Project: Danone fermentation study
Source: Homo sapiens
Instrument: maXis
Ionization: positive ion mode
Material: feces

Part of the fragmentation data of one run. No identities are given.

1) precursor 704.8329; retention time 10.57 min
vs (>70%): 704.836
s (30-70%): 99.080,117.091,267.177,365.136,438.287,563.375,679.459
m (10-30%): 175.133,447.295

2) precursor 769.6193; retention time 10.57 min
vs (>70%): 769.617
w (<10%): 283.259,487.317,706.149,749.843,765.594,766.614,767.582,767.855,767.893

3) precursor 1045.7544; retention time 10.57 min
vs (>70%): 1045.752
s (30-70%): 621.423
m (10-30%): 99.079,505.342,563.376,679.459,737.501,795.536,1043.762,1044.222

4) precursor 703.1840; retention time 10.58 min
vs (>70%): 325.221,365.136,467.309,563.382,679.462
s (30-70%): 389.253,438.287,496.328,505.335,621.422

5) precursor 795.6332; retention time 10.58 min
vs (>70%): 795.632
s (30-70%): 793.492
w (<10%): 175.133,233.176,309.277,706.510,747.491,791.569,793.638,794.017

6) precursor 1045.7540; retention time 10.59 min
vs (>70%): 1045.756
m (10-30%): 563.380,621.425,911.625,1043.772
w (<10%): 87.045,505.338,737.511,853.579,1042.773

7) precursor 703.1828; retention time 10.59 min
vs (>70%): 117.091,267.180,325.220,409.267,438.288,447.294,563.375,679.463,699.478
s (30-70%): 365.135

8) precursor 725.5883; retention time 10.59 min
vs (>70%): 725.591
s (30-70%): 706.154,706.484
m (10-30%): 685.440,686.436,706.823
w (<10%): 401.233,723.176,723.521,723.566

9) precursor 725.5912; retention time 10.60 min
vs (>70%): 725.589
m (10-30%): 685.436,706.154,706.486,706.820,723.577
w (<10%): 87.044,588.521,686.453,723.522

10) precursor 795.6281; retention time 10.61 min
vs (>70%): 795.632
s (30-70%): 793.498
w (<10%): 175.133,485.292,747.490,791.543,792.037,792.542,792.630,793.597

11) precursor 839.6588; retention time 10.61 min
vs (>70%): 839.658
w (<10%): 309.278,310.281,553.348,682.634,703.521,704.546,706.818,835.721,837.576

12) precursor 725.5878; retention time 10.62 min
vs (>70%): 725.590
m (10-30%): 685.442,706.148,706.490,706.822
w (<10%): 87.045,588.528,686.436,723.514,723.555

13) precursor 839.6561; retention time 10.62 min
vs (>70%): 839.661
w (<10%): 87.046,309.279,337.104,557.400,667.541,703.521,835.580,835.703,837.585

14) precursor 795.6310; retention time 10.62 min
vs (>70%): 795.634
m (10-30%): 793.488
w (<10%): 226.943,309.284,447.290,485.289,747.479,791.692,792.035,793.617

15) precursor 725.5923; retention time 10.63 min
vs (>70%): 725.591
m (10-30%): 706.150,706.493
w (<10%): 87.045,284.268,588.537,685.431,686.441,706.821,723.563

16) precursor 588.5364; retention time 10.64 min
vs (>70%): 588.533
w (<10%): 117.094,195.040,302.233,305.207,520.325,573.278,585.487,585.613,586.420

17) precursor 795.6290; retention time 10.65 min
vs (>70%): 795.635
s (30-70%): 793.488
w (<10%): 310.278,363.928,447.324,485.290,486.279,513.322,791.542,793.613

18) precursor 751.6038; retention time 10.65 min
vs (>70%): 751.607
m (10-30%): 749.522,749.602,749.845
w (<10%): 465.336,471.307,703.526,747.596,748.492,749.022

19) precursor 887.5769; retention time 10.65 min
vs (>70%): 883.689,884.686
s (30-70%): 591.262,609.269,885.695,887.570
m (10-30%): 531.245,592.260,861.267,861.598

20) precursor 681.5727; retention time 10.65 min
vs (>70%): 365.136
s (30-70%): 337.105,681.564
m (10-30%): 338.111,366.141
w (<10%): 137.107,367.146,678.411,679.461,679.550

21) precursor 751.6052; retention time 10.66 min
vs (>70%): 751.607
m (10-30%): 749.597
w (<10%): 706.153,725.481,747.472,748.165,748.561,748.836,749.505,749.844

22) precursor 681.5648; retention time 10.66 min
vs (>70%): 365.136
s (30-70%): 337.106,681.565
m (10-30%): 338.108,366.142
w (<10%): 367.144,383.136,678.413,679.463,679.539

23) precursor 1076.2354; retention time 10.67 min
vs (>70%): 1076.226
m (10-30%): 1047.726,1048.226,1073.261,1073.755,1074.257
w (<10%): 87.043,255.160,1052.700,1053.235

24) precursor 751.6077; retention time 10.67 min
vs (>70%): 751.605
m (10-30%): 749.840
w (<10%): 706.153,725.154,725.833,748.506,748.585,748.837,749.520,749.608

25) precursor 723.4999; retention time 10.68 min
vs (>70%): 283.264,685.433
s (30-70%): 87.042,284.265,686.435,706.153,720.637,721.510,721.628,723.496

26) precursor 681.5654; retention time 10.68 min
vs (>70%): 365.135
s (30-70%): 337.105,681.565
m (10-30%): 366.140
w (<10%): 338.106,339.114,367.137,439.215,678.406,679.549

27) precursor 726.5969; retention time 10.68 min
vs (>70%): 724.823,726.595
m (10-30%): 87.043,685.432,706.154,706.491,706.823,723.515
w (<10%): 707.164,723.833

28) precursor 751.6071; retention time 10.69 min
vs (>70%): 751.606
w (<10%): 706.484,725.846,748.183,748.508,748.611,749.517,749.597,749.654,749.843

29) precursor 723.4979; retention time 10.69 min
vs (>70%): 283.262,685.435,723.501
s (30-70%): 87.045,284.267,706.155,706.492,720.626,721.468,721.645

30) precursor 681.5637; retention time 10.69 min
vs (>70%): 365.136,681.564
s (30-70%): 337.104
m (10-30%): 366.143
w (<10%): 338.108,367.141,678.412,679.377,679.424,679.554

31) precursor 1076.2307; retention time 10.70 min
vs (>70%): 1076.226
m (10-30%): 87.044,1047.734,1073.270,1073.752,1074.249
w (<10%): 679.446,1029.721,1048.233,1053.236

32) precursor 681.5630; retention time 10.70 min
vs (>70%): 365.136,681.565
s (30-70%): 337.106
m (10-30%): 366.139
w (<10%): 338.109,367.148,401.267,678.415,679.434,679.552

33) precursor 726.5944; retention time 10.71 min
vs (>70%): 724.818,726.592
m (10-30%): 87.044,685.440,706.162,706.485,706.820,723.835
w (<10%): 686.439,723.497

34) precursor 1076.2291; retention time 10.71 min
vs (>70%): 1076.232
m (10-30%): 1073.249,1073.745
w (<10%): 81.032,87.044,186.121,203.130,1052.731,1053.207,1074.255

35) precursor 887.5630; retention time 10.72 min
vs (>70%): 591.262,887.565
s (30-70%): 609.267,861.256,861.595,883.688
m (10-30%): 592.266,610.279,860.930,884.677

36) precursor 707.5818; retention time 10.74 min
vs (>70%): 365.137,707.578
m (10-30%): 117.090,366.139,447.294,704.494,704.835,705.176,705.486,705.807

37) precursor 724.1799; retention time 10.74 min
vs (>70%): 283.265,724.179
s (30-70%): 87.044,117.091,284.268,685.436,706.158,720.635,721.584,721.638

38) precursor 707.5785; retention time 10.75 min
vs (>70%): 365.137,707.579
m (10-30%): 99.081,244.170,366.139,447.293,563.374,704.497,705.442,705.806

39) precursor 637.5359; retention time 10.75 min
vs (>70%): 637.535
m (10-30%): 325.204,337.100
w (<10%): 101.070,283.261,311.190,327.228,529.772,615.431,635.507

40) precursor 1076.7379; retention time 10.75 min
vs (>70%): 1076.741
m (10-30%): 87.043,1073.753,1074.258
w (<10%): 331.208,563.380,1052.719,1072.781,1073.250,1074.774

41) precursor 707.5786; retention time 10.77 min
vs (>70%): 707.581
s (30-70%): 365.136
m (10-30%): 366.141,704.503,705.794
w (<10%): 215.147,247.828,267.179,705.179,705.474

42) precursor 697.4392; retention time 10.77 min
vs (>70%): 629.452,697.437
s (30-70%): 233.078,630.449
m (10-30%): 99.081,234.077,467.809,694.569,695.468,695.553

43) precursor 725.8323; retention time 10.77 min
vs (>70%): 725.834
m (10-30%): 723.846,724.182
w (<10%): 81.031,273.189,325.224,685.439,686.438,723.167,723.494

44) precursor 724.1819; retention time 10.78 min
vs (>70%): 87.043,685.442,724.176
s (30-70%): 117.090,283.263,325.217,389.259,447.291,487.331,686.440

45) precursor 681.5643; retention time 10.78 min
vs (>70%): 681.567
s (30-70%): 337.103,365.136
m (10-30%): 366.138
w (<10%): 338.104,365.091,367.143,663.462,678.417,679.429

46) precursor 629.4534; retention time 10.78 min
vs (>70%): 629.448
s (30-70%): 233.078
w (<10%): 81.072,122.103,147.114,161.133,234.080,397.391,626.545,627.533

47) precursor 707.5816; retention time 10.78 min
vs (>70%): 707.583
s (30-70%): 365.137
m (10-30%): 366.139,705.472
w (<10%): 704.465,704.496,704.838,704.974,705.802,706.075

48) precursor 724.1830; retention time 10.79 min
vs (>70%): 175.135,283.266,409.270,679.461,685.442
s (30-70%): 87.044,99.080,505.333,686.445,724.177

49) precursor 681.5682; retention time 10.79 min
vs (>70%): 365.137,681.565
s (30-70%): 337.105
m (10-30%): 366.139
w (<10%): 284.270,338.107,678.414,679.408,679.540,679.591

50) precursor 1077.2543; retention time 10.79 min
vs (>70%): 1077.253
s (30-70%): 1075.731
m (10-30%): 1074.273,1074.761
w (<10%): 679.458,796.559,1073.256,1073.774,1075.264,1075.640

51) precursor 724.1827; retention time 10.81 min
vs (>70%): 724.184
s (30-70%): 87.044,117.092,175.135,283.264,438.295,496.327,563.378,679.461,685.440

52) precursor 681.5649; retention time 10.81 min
vs (>70%): 681.566
s (30-70%): 365.135
m (10-30%): 337.106,366.140
w (<10%): 284.269,338.106,401.273,678.418,679.407,679.461

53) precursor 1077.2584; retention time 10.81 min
vs (>70%): 1077.252
s (30-70%): 1075.729
w (<10%): 87.043,99.080,1073.263,1073.752,1074.268,1074.778,1075.272,1075.529

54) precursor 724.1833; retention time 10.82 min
vs (>70%): 724.180
s (30-70%): 175.134,621.418
m (10-30%): 87.043,186.125,283.267,305.871,467.309,563.379,685.441

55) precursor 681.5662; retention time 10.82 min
vs (>70%): 681.565
s (30-70%): 365.136
m (10-30%): 337.105
w (<10%): 338.113,365.079,366.144,401.264,678.412,679.429,679.549

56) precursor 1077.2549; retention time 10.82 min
vs (>70%): 1077.249
m (10-30%): 1074.776,1075.271,1075.727
w (<10%): 87.045,795.551,853.588,1073.256,1073.753,1074.276

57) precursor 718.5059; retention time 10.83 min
vs (>70%): 283.265
s (30-70%): 117.092,186.124,267.177,389.251,409.268,505.334,563.372,583.395,621.416

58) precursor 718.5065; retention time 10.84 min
vs (>70%): 283.263,496.332
s (30-70%): 175.133,186.124,247.829,409.272,447.300,467.314,505.334,679.465

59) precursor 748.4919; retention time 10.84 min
vs (>70%): 725.496,725.832
s (30-70%): 309.279,676.587,726.163,726.836,746.650
m (10-30%): 683.509,744.836,745.556

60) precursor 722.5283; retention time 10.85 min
vs (>70%): 117.091,186.125,283.263,380.248,438.291,447.297,679.465
s (30-70%): 409.267,525.350,621.418

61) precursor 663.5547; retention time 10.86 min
vs (>70%): 663.552
m (10-30%): 661.452,661.548,661.790
w (<10%): 101.073,311.306,313.199,365.131,660.460,660.567

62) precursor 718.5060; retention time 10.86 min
vs (>70%): 117.091,186.124,247.829,380.245,409.269,467.310,467.816,496.332,505.333,679.462

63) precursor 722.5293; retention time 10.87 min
vs (>70%): 283.266,409.264,447.296,467.312,496.330,505.332,621.416,679.464
s (30-70%): 305.875,438.291

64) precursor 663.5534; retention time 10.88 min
vs (>70%): 663.557
m (10-30%): 661.453
w (<10%): 365.128,438.294,655.996,660.494,661.521,661.590,661.783,661.940

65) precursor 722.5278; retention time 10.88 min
vs (>70%): 99.081,117.090,283.265,409.266,438.289,447.291,505.334,621.417,679.459
s (30-70%): 467.313

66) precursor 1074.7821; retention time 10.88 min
vs (>70%): 1074.776
s (30-70%): 117.093,621.416
m (10-30%): 87.046,679.464,737.502,795.550,911.640,1028.705,1072.294

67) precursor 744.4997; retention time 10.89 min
vs (>70%): 725.500,725.831,726.169,744.500
s (30-70%): 742.507,742.845
m (10-30%): 87.045,309.286,741.548,742.550

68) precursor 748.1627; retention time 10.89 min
vs (>70%): 725.494,725.836
s (30-70%): 726.171,726.496,744.501,744.836
m (10-30%): 309.278,744.168,745.173,745.505

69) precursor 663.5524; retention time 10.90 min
vs (>70%): 663.555
m (10-30%): 661.789
w (<10%): 320.214,336.729,365.138,495.264,539.853,660.531,661.000,661.466

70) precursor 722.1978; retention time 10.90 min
vs (>70%): 438.288,447.297,467.311,496.328,505.341,525.351,554.376
s (30-70%): 325.220,389.254,679.462

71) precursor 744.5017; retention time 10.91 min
vs (>70%): 744.504
s (30-70%): 725.501,725.834,726.176
m (10-30%): 309.280,741.559,742.510,742.851
w (<10%): 87.045,741.608

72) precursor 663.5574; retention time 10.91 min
vs (>70%): 663.556
m (10-30%): 661.447
w (<10%): 87.044,307.963,365.140,607.395,660.526,661.515,661.564,661.801

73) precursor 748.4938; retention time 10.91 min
vs (>70%): 725.499,725.832,744.838
s (30-70%): 309.279,726.174,726.504,744.501,745.173,746.649
m (10-30%): 745.510

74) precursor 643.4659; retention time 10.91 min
vs (>70%): 233.074,640.409,640.917,643.469
s (30-70%): 333.205,641.514
m (10-30%): 338.102,640.551,641.409,641.436

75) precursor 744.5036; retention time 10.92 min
vs (>70%): 744.500
s (30-70%): 725.498,725.831
m (10-30%): 309.279,726.168,726.513,742.505,742.853
w (<10%): 87.043,741.572

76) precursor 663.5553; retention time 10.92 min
vs (>70%): 663.555
m (10-30%): 661.460
w (<10%): 186.124,333.203,365.139,495.270,660.500,661.537,661.777,661.952

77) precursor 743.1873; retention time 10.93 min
vs (>70%): 725.834
s (30-70%): 87.043,309.283,455.314,725.499,726.182,740.616,741.569,743.177
m (10-30%): 740.521

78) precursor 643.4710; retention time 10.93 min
vs (>70%): 233.076,333.206,640.410,640.918,643.469
s (30-70%): 641.459
m (10-30%): 338.106,639.555,641.420,641.912

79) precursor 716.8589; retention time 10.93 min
vs (>70%): 99.081,117.091,267.177,389.251,438.291,467.313,467.807,525.360
s (30-70%): 186.123,273.188

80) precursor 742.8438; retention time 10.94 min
vs (>70%): 87.044,725.493
s (30-70%): 309.278,725.839,740.164,740.489,740.628,740.858
m (10-30%): 229.145,739.570

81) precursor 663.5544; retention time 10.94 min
vs (>70%): 663.555
m (10-30%): 661.457
w (<10%): 87.045,157.120,264.865,496.271,660.589,661.514,661.569,661.780

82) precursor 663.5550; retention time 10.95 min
vs (>70%): 663.557
m (10-30%): 661.456,661.786
w (<10%): 177.121,365.135,637.564,660.515,661.362,661.531,661.963

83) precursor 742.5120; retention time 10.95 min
vs (>70%): 742.516
s (30-70%): 87.044,725.493,725.843,739.553
m (10-30%): 175.133,716.939,739.604,740.500,740.863

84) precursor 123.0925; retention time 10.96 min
vs (>70%): 123.092
w (<10%): 83.060

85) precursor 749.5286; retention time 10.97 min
vs (>70%): 703.526,725.499,725.830
s (30-70%): 704.529,726.168
m (10-30%): 329.241,726.502,745.505,747.000,747.485

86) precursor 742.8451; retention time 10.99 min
vs (>70%): 725.494,742.848
s (30-70%): 87.044,200.121,725.838,740.602
m (10-30%): 81.032,401.224,739.600,741.190

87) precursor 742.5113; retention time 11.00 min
vs (>70%): 87.043,725.506,739.606
s (30-70%): 233.178,401.229,725.842,739.521,740.562,740.607,740.856

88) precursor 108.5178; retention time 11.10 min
vs (>70%): 87.005
s (30-70%): 96.011
m (10-30%): 77.997,86.007,95.011,99.950
w (<10%): 90.946,94.012,96.998,98.017

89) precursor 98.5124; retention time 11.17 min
vs (>70%): 87.004,96.009
m (10-30%): 97.009
w (<10%): 77.999,86.007,87.118,88.006,90.947,95.014

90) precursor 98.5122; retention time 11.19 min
vs (>70%): 87.004,96.009
m (10-30%): 97.010
w (<10%): 77.998,80.969,86.006,87.123,88.004,90.947,95.009

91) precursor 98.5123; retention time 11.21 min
vs (>70%): 87.005,96.009
m (10-30%): 90.948,97.007
w (<10%): 77.998,86.009,88.003,96.095

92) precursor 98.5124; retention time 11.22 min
vs (>70%): 87.005,96.010
m (10-30%): 78.000,86.007,97.011
w (<10%): 77.001,80.976,88.002,88.999,96.054

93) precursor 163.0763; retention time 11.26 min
vs (>70%): 163.076
s (30-70%): 105.034
m (10-30%): 93.030,106.040,116.970,133.972,159.971
w (<10%): 77.038,117.979,129.968

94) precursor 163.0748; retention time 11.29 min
vs (>70%): 163.076
s (30-70%): 105.034
m (10-30%): 116.968
w (<10%): 84.960,89.937,117.980,137.946,139.982,152.073,153.001

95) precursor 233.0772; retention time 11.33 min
vs (>70%): 233.079
s (30-70%): 105.033,211.939
m (10-30%): 179.001,188.925,193.931,197.017,200.065,209.946,210.929

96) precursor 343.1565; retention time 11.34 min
vs (>70%): 163.075
s (30-70%): 105.034
m (10-30%): 164.077
w (<10%): 106.037,126.848,226.870,270.936,283.032,305.988,316.921

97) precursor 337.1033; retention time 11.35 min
vs (>70%): 337.105
m (10-30%): 330.847
w (<10%): 98.984,118.921,232.871,242.867,312.833,314.875,322.832,333.380

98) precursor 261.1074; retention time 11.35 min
vs (>70%): 261.108
m (10-30%): 243.137,256.940
w (<10%): 119.086,141.097,149.095,172.923,238.898,247.906,259.067

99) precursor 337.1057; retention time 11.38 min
vs (>70%): 337.105
m (10-30%): 330.846
w (<10%): 98.986,213.767,250.883,295.885,312.842,314.872,319.848,322.369

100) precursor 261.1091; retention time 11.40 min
vs (>70%): 261.113
m (10-30%): 238.126
w (<10%): 93.070,124.090,138.125,170.913,229.100,236.943,243.121,254.945
